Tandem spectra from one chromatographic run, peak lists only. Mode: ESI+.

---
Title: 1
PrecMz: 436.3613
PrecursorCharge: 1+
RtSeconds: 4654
masses: [100.1194, 322.9186, 324.8496, 376.2869, 390.3207, 391.2533, 392.2040, 417.4738, 418.2944, 419.2741]
heights: [521, 42, 43, 38, 50, 1000, 31, 33, 228, 80]

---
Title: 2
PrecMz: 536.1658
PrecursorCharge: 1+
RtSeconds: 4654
masses: [100.1123, 149.0450, 167.0556, 221.0844, 281.0514, 299.0621, 344.9765, 359.0287, 415.0369, 417.8575]
heights: [102, 640, 147, 124, 695, 1000, 359, 126, 164, 143]

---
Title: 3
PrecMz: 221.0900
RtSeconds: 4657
masses: [102.9526, 104.9683, 116.9683, 118.9840, 132.9996, 136.9947, 161.0309, 179.0416, 221.0883]
heights: [12, 32, 24, 320, 21, 10, 281, 80, 1000]

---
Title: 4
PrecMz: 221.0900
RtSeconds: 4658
masses: [123.1383, 160.9593, 161.9214, 163.0804, 165.0988, 175.0836, 179.1297, 193.0850, 203.0460, 203.9395]
heights: [97, 285, 73, 138, 76, 164, 152, 148, 1000, 108]

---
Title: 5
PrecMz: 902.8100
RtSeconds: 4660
masses: [601.5744, 602.6846, 603.6176, 604.6722, 605.6025, 867.9553, 884.8583, 885.9966]
heights: [163, 37, 1000, 43, 126, 36, 42, 253]

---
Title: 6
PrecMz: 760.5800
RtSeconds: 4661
masses: [183.9940, 280.9684, 282.0136, 283.0137, 429.0584, 431.0762, 504.1643, 505.1771, 742.7090, 743.7379]
heights: [1000, 145, 51, 86, 60, 70, 82, 125, 250, 51]

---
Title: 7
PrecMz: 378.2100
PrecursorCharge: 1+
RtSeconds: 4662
masses: [99.1035, 113.1249, 248.1455, 315.2673, 318.2359, 333.2227, 343.1952, 359.3513, 360.2727, 361.3034]
heights: [122, 143, 124, 116, 190, 106, 89, 281, 1000, 660]

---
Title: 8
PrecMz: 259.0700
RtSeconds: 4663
masses: [109.1013, 114.9136, 156.9605, 175.1122, 199.1225, 199.1503, 201.1281, 217.0179, 241.1220, 241.1573]
heights: [128, 574, 401, 147, 276, 131, 108, 1000, 208, 183]

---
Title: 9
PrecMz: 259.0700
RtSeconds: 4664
masses: [163.1467, 185.1543, 199.1016, 203.1830, 213.2192, 215.0675, 216.1388, 217.0894, 241.1670, 242.1778]
heights: [117, 162, 308, 107, 177, 222, 110, 419, 1000, 482]

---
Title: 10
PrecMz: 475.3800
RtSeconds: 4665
masses: [141.1315, 289.2361, 303.0641, 307.1961, 317.1617, 417.2628, 419.1981, 457.3380, 458.3380, 475.3798]
heights: [187, 221, 237, 155, 164, 165, 1000, 771, 200, 442]

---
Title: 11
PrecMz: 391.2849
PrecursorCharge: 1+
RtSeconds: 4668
masses: [71.0911, 113.0769, 148.9413, 166.9318, 233.0355, 260.9188, 279.0951, 333.2941, 373.3175]
heights: [112, 317, 943, 236, 20, 220, 1000, 22, 140]

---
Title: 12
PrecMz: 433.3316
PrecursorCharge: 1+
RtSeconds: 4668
masses: [85.1095, 127.0227, 141.0661, 148.9952, 275.0805, 289.2101, 293.1496, 307.1640, 320.9298, 322.9478]
heights: [336, 641, 703, 211, 1000, 970, 323, 266, 481, 365]

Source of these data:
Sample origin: Mus musculus
MS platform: LTQ Orbitrap Velos
Study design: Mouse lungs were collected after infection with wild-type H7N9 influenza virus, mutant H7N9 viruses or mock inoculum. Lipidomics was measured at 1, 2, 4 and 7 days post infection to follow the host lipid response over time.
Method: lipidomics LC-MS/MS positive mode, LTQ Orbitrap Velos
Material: lung
Time: 4 days
Study: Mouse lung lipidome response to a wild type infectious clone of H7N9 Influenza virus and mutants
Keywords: omics, lipidomics, H7N9
